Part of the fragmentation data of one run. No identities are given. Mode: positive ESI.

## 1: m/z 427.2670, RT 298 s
BEGIN PEAKS
427.267 [10000]
425.251 [825]
369.194 [433]
387.205 [188]
351.184 [168]
259.084 [127]
END PEAKS

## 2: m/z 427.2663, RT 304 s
BEGIN PEAKS
427.266 [10000]
425.251 [1759]
385.190 [349]
403.203 [303]
327.193 [224]
259.085 [162]
247.088 [150]
243.094 [143]
END PEAKS

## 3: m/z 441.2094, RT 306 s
BEGIN PEAKS
441.212 [10000]
439.229 [2266]
369.197 [1498]
438.245 [1207]
351.185 [923]
267.122 [865]
253.106 [820]
247.086 [665]
211.096 [562]
171.088 [516]
END PEAKS

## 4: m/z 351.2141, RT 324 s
BEGIN PEAKS
351.213 [10000]
349.195 [768]
257.105 [629]
269.104 [468]
95.084 [456]
147.116 [401]
129.071 [388]
333.176 [333]
END PEAKS

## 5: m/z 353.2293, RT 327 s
BEGIN PEAKS
353.230 [10000]
351.214 [2954]
287.117 [309]
269.108 [277]
273.105 [247]
259.119 [240]
168.103 [238]
333.182 [202]
270.112 [160]
81.070 [149]
288.121 [142]
END PEAKS

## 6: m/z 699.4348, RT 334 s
BEGIN PEAKS
387.204 [10000]
353.230 [4172]
369.192 [3701]
367.210 [2483]
388.211 [1948]
385.188 [1532]
699.434 [1357]
351.213 [1246]
354.235 [829]
697.416 [810]
370.196 [798]
405.213 [493]
386.194 [491]
389.208 [450]
368.209 [419]
391.201 [327]
349.199 [305]
211.090 [291]
371.188 [278]
387.129 [270]
355.214 [233]
355.244 [225]
403.170 [222]
696.410 [216]
END PEAKS

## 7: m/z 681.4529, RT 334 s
BEGIN PEAKS
353.229 [10000]
351.213 [6006]
349.198 [1815]
354.233 [1674]
352.218 [1415]
387.205 [1284]
369.158 [1256]
350.203 [430]
351.150 [291]
367.207 [290]
370.165 [271]
388.207 [257]
355.238 [220]
335.186 [200]
END PEAKS

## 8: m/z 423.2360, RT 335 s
BEGIN PEAKS
423.237 [10000]
421.222 [2347]
387.210 [533]
420.228 [533]
END PEAKS

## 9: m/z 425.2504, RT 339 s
BEGIN PEAKS
425.250 [10000]
423.237 [598]
351.205 [276]
422.230 [195]
97.102 [134]
END PEAKS

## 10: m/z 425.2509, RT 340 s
BEGIN PEAKS
425.251 [10000]
423.232 [1095]
267.120 [497]
247.087 [262]
369.199 [202]
387.210 [197]
239.075 [192]
140.068 [190]
236.124 [190]
END PEAKS

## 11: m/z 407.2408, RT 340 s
BEGIN PEAKS
407.242 [10000]
387.206 [2050]
247.087 [963]
390.298 [582]
113.095 [549]
175.111 [491]
283.085 [491]
390.224 [491]
END PEAKS

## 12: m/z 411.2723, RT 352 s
BEGIN PEAKS
409.256 [10000]
411.272 [7100]
365.162 [1029]
269.134 [643]
258.165 [371]
299.144 [347]
END PEAKS

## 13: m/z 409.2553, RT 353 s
BEGIN PEAKS
409.255 [10000]
365.162 [734]
269.133 [571]
383.170 [477]
299.144 [365]
407.202 [294]
391.250 [289]
300.155 [277]
151.111 [224]
END PEAKS

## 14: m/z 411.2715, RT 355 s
BEGIN PEAKS
411.272 [10000]
409.256 [4941]
365.161 [490]
281.139 [253]
END PEAKS

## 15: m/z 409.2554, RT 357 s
BEGIN PEAKS
409.255 [10000]
385.190 [665]
367.178 [634]
349.171 [429]
407.238 [422]
368.181 [336]
365.162 [326]
295.152 [304]
END PEAKS

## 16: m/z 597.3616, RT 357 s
BEGIN PEAKS
597.360 [10000]
595.344 [1833]
409.256 [980]
423.196 [938]
285.130 [681]
353.229 [624]
409.186 [616]
309.201 [539]
594.322 [342]
335.219 [315]
293.213 [289]
579.346 [276]
283.114 [249]
211.094 [233]
410.256 [219]
197.076 [206]
369.193 [206]
227.128 [204]
576.349 [159]
387.199 [158]
437.212 [156]
424.205 [150]
277.220 [148]
354.221 [141]
351.203 [134]
333.200 [127]
439.227 [121]
595.270 [121]
END PEAKS

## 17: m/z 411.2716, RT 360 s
BEGIN PEAKS
411.271 [10000]
409.256 [1039]
367.178 [269]
385.196 [152]
222.187 [93]
279.151 [86]
349.169 [86]
259.082 [81]
END PEAKS

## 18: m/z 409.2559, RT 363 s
BEGIN PEAKS
409.256 [10000]
407.233 [414]
247.090 [331]
351.188 [325]
295.155 [311]
269.139 [291]
164.072 [268]
END PEAKS

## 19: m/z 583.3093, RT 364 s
BEGIN PEAKS
583.308 [10000]
581.333 [2559]
395.203 [1678]
580.346 [870]
423.198 [565]
409.220 [508]
189.116 [495]
369.192 [434]
271.114 [427]
183.101 [407]
211.095 [407]
293.208 [366]
335.219 [349]
351.219 [335]
153.095 [307]
351.186 [307]
353.192 [289]
424.201 [272]
437.203 [267]
227.128 [243]
373.216 [228]
396.207 [221]
125.097 [206]
267.114 [195]
245.132 [188]
562.368 [188]
228.132 [182]
171.100 [180]
END PEAKS

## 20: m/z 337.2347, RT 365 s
BEGIN PEAKS
337.236 [10000]
222.185 [8367]
335.219 [4930]
223.188 [1453]
109.102 [846]
211.097 [779]
247.082 [727]
123.069 [659]
208.169 [652]
283.082 [637]
145.098 [622]
147.121 [607]
237.132 [569]
END PEAKS

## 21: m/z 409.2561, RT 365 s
BEGIN PEAKS
409.254 [10000]
407.244 [1012]
351.188 [360]
269.133 [356]
369.192 [328]
END PEAKS

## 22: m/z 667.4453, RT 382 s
BEGIN PEAKS
371.210 [10000]
389.221 [2305]
353.199 [2289]
372.215 [2047]
369.195 [1526]
667.446 [1326]
337.233 [1057]
665.430 [936]
351.211 [656]
370.197 [513]
357.202 [462]
259.121 [443]
354.200 [393]
359.214 [393]
335.216 [381]
338.238 [368]
387.206 [354]
373.216 [327]
390.224 [323]
352.219 [297]
247.085 [251]
241.113 [230]
352.192 [206]
293.211 [200]
END PEAKS

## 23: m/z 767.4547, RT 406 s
BEGIN PEAKS
767.455 [10000]
765.435 [1140]
579.350 [916]
293.211 [577]
455.225 [571]
227.128 [342]
353.231 [331]
437.213 [322]
580.351 [266]
337.273 [262]
335.219 [232]
294.215 [226]
749.439 [210]
764.423 [207]
125.097 [163]
453.248 [152]
521.356 [151]
155.105 [143]
456.232 [138]
211.095 [135]
453.323 [135]
765.349 [117]
275.199 [116]
171.103 [108]
750.468 [108]
336.224 [106]
293.179 [105]
213.113 [104]
END PEAKS

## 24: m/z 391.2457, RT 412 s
BEGIN PEAKS
391.245 [10000]
109.102 [588]
149.131 [505]
263.241 [487]
337.193 [408]
123.118 [393]
147.112 [361]
133.060 [303]
177.163 [289]
135.117 [274]
END PEAKS

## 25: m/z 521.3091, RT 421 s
BEGIN PEAKS
521.308 [10000]
459.248 [6709]
184.073 [4175]
460.253 [2908]
104.107 [2812]
313.273 [1652]
146.982 [1456]
519.321 [1054]
518.321 [945]
86.095 [496]
293.208 [478]
461.253 [467]
335.224 [285]
369.197 [285]
275.207 [278]
185.077 [257]
317.214 [252]
314.275 [250]
95.084 [228]
502.327 [222]
124.998 [211]
193.117 [206]
211.097 [198]
333.203 [198]
175.111 [187]
337.274 [182]
161.095 [180]
295.225 [180]
END PEAKS

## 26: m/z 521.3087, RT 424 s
BEGIN PEAKS
521.308 [10000]
184.073 [6011]
185.076 [367]
333.204 [269]
459.249 [251]
104.107 [246]
519.291 [170]
125.000 [162]
86.097 [123]
END PEAKS

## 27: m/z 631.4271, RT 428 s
BEGIN PEAKS
353.199 [10000]
335.188 [7598]
317.177 [1638]
354.202 [1544]
337.101 [1289]
333.200 [1255]
336.195 [1127]
261.222 [1039]
355.214 [1005]
332.190 [975]
293.210 [929]
322.199 [912]
337.196 [900]
277.217 [749]
189.110 [709]
227.127 [610]
304.189 [610]
357.191 [546]
319.220 [523]
295.226 [517]
305.212 [470]
341.158 [459]
125.095 [441]
END PEAKS

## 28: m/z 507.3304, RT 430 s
BEGIN PEAKS
507.330 [10000]
211.094 [1243]
319.224 [1025]
505.315 [853]
335.219 [826]
195.101 [648]
504.331 [377]
195.002 [349]
176.991 [324]
320.228 [309]
313.273 [273]
336.223 [265]
490.318 [230]
235.130 [218]
415.221 [158]
212.094 [142]
339.287 [139]
317.207 [131]
151.112 [126]
293.216 [123]
489.320 [118]
109.099 [100]
314.272 [98]
140.069 [96]
320.196 [95]
337.276 [92]
262.223 [91]
210.108 [86]
END PEAKS

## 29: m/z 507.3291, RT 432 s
BEGIN PEAKS
507.329 [10000]
319.224 [1166]
211.093 [1056]
505.317 [847]
504.332 [544]
335.215 [452]
195.100 [321]
339.292 [298]
320.230 [278]
313.272 [168]
336.226 [164]
140.068 [156]
184.074 [125]
195.000 [113]
333.202 [108]
293.213 [107]
212.099 [104]
491.322 [96]
165.129 [78]
173.131 [77]
337.270 [75]
81.070 [71]
317.215 [69]
339.253 [69]
338.279 [68]
END PEAKS

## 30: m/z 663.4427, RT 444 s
BEGIN PEAKS
663.442 [10000]
661.425 [4019]
351.211 [1707]
369.193 [1209]
335.217 [821]
317.208 [812]
353.189 [773]
353.234 [692]
352.214 [585]
277.215 [548]
627.393 [548]
333.203 [545]
295.225 [543]
281.135 [526]
660.415 [486]
349.196 [461]
367.203 [360]
293.199 [340]
147.117 [323]
350.202 [323]
366.140 [320]
351.153 [315]
387.207 [281]
348.194 [261]
305.209 [247]
351.252 [242]
366.233 [231]
263.127 [228]
END PEAKS

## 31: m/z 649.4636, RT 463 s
BEGIN PEAKS
649.457 [10000]
647.451 [4456]
337.235 [1005]
335.219 [844]
646.439 [611]
293.210 [439]
339.179 [399]
353.230 [357]
351.217 [350]
338.246 [320]
354.235 [293]
336.219 [285]
387.208 [248]
523.319 [228]
631.469 [228]
312.210 [221]
173.118 [218]
227.128 [218]
336.188 [201]
184.071 [196]
629.412 [196]
369.184 [191]
340.177 [189]
END PEAKS

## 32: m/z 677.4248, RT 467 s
BEGIN PEAKS
184.073 [10000]
677.421 [9453]
675.405 [2671]
365.190 [1818]
367.209 [1632]
674.434 [1361]
674.388 [1229]
335.223 [1157]
336.215 [972]
577.525 [879]
237.110 [793]
576.510 [773]
351.218 [681]
644.414 [641]
561.340 [621]
381.186 [608]
368.213 [575]
293.202 [569]
193.117 [555]
333.201 [542]
369.184 [515]
491.329 [515]
185.073 [502]
END PEAKS

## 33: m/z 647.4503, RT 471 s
BEGIN PEAKS
647.448 [10000]
645.435 [5322]
335.215 [1826]
337.236 [1503]
644.414 [1252]
333.205 [1088]
353.226 [1075]
336.225 [855]
195.097 [831]
339.182 [690]
293.206 [672]
351.222 [641]
629.417 [605]
339.287 [495]
214.138 [476]
END PEAKS

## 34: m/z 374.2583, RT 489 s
BEGIN PEAKS
337.205 [10000]
149.012 [3379]
131.001 [2351]
319.195 [2118]
338.210 [1780]
167.024 [1761]
355.217 [1759]
197.120 [1161]
206.122 [1034]
263.239 [804]
337.272 [738]
109.101 [732]
95.087 [693]
121.101 [497]
105.070 [481]
356.220 [450]
81.070 [442]
119.085 [415]
137.131 [399]
161.133 [397]
175.149 [397]
341.194 [397]
337.143 [389]
245.221 [352]
123.116 [338]
97.100 [328]
374.257 [312]
93.068 [267]
END PEAKS

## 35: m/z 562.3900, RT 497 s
BEGIN PEAKS
562.386 [10000]
225.089 [840]
282.147 [603]
END PEAKS

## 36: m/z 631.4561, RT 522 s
BEGIN PEAKS
631.456 [10000]
629.437 [5132]
335.217 [2058]
317.207 [1273]
319.226 [999]
353.230 [818]
628.427 [708]
318.215 [664]
613.444 [604]
321.244 [598]
336.232 [522]
629.319 [428]
END PEAKS

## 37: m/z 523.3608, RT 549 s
BEGIN PEAKS
523.360 [10000]
520.590 [964]
184.074 [871]
521.355 [830]
END PEAKS

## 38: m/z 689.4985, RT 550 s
BEGIN PEAKS
689.494 [10000]
687.474 [1082]
282.276 [655]
409.253 [549]
549.493 [363]
313.268 [355]
END PEAKS

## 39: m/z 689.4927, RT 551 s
BEGIN PEAKS
689.495 [10000]
687.477 [746]
409.258 [727]
686.464 [381]
END PEAKS

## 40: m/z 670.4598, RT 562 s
BEGIN PEAKS
670.451 [10000]
667.405 [1469]
575.507 [1367]
573.486 [889]
261.223 [536]
END PEAKS

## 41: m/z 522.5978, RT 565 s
BEGIN PEAKS
522.598 [10000]
520.580 [1230]
184.071 [590]
520.536 [344]
381.321 [297]
END PEAKS

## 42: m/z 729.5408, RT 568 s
BEGIN PEAKS
603.534 [10000]
184.073 [4287]
604.537 [3845]
341.305 [963]
183.036 [741]
601.507 [669]
605.533 [549]
726.503 [505]
337.275 [467]
606.550 [433]
97.102 [409]
600.503 [404]
END PEAKS

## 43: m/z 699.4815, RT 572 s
BEGIN PEAKS
699.477 [10000]
599.504 [2123]
575.503 [1962]
577.517 [1788]
601.508 [1527]
603.535 [1216]
600.505 [1145]
602.522 [1068]
184.073 [1020]
339.291 [739]
148.996 [632]
604.539 [620]
337.275 [608]
313.277 [525]
239.236 [507]
183.040 [501]
696.472 [489]
563.375 [471]
END PEAKS

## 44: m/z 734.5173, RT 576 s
BEGIN PEAKS
734.518 [10000]
184.073 [3677]
605.538 [257]
185.075 [172]
124.996 [92]
END PEAKS

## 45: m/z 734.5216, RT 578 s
BEGIN PEAKS
184.073 [10000]
734.520 [2622]
185.081 [1096]
605.542 [461]
604.534 [356]
552.502 [313]
597.495 [262]
END PEAKS

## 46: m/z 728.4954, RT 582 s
BEGIN PEAKS
603.535 [10000]
728.499 [9814]
604.540 [3916]
725.505 [1037]
148.996 [954]
184.076 [706]
600.510 [701]
123.120 [607]
183.043 [590]
263.238 [574]
605.549 [568]
599.528 [502]
109.100 [480]
341.307 [463]
601.529 [452]
END PEAKS

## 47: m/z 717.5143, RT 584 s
BEGIN PEAKS
575.503 [10000]
576.505 [3955]
117.091 [1465]
577.516 [1454]
306.277 [1212]
308.295 [1174]
282.278 [732]
95.087 [668]
505.338 [641]
578.514 [579]
447.285 [556]
313.277 [545]
263.238 [510]
283.281 [510]
389.246 [449]
135.118 [433]
679.455 [433]
338.284 [410]
337.273 [406]
599.501 [406]
175.132 [399]
534.480 [399]
233.170 [364]
574.493 [357]
239.235 [338]
563.377 [338]
310.308 [326]
155.009 [295]
END PEAKS

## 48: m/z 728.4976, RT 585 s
BEGIN PEAKS
728.495 [10000]
603.536 [7666]
604.536 [3132]
148.996 [1123]
725.512 [981]
599.502 [972]
341.304 [804]
601.519 [656]
184.071 [619]
337.269 [609]
183.042 [540]
726.515 [514]
95.084 [375]
109.100 [372]
577.523 [352]
263.239 [349]
600.504 [323]
337.107 [306]
605.547 [287]
175.148 [280]
END PEAKS

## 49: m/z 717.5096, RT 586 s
BEGIN PEAKS
575.503 [10000]
576.506 [4001]
577.520 [2627]
308.294 [1371]
282.279 [1156]
306.284 [1101]
337.270 [831]
239.235 [818]
117.092 [809]
123.118 [790]
505.340 [662]
563.381 [658]
313.273 [653]
599.501 [630]
389.251 [612]
578.526 [585]
579.531 [557]
109.101 [553]
447.286 [452]
95.091 [448]
157.102 [434]
589.518 [434]
137.132 [425]
309.302 [416]
184.076 [411]
263.240 [397]
233.175 [361]
573.493 [356]
END PEAKS

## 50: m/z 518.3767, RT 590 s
BEGIN PEAKS
361.194 [10000]
417.254 [6387]
305.126 [2272]
473.316 [2198]
418.260 [1698]
362.197 [1560]
363.199 [768]
474.314 [768]
306.133 [695]
END PEAKS

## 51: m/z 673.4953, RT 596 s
BEGIN PEAKS
673.501 [10000]
575.505 [1313]
671.487 [818]
337.233 [517]
577.514 [392]
576.511 [372]
393.253 [294]
313.272 [290]
669.935 [252]
279.233 [236]
578.518 [236]
670.449 [232]
551.505 [216]
573.496 [210]
335.217 [172]
END PEAKS

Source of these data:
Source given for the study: food metagenome
Instrument: maXis
Sample: material: poppy seeds; method: C18 RP-UHPLC, positive mode, Bruker maXis Impact; food type: Poppy_seeds; setting: food; extract: ethanol
Title: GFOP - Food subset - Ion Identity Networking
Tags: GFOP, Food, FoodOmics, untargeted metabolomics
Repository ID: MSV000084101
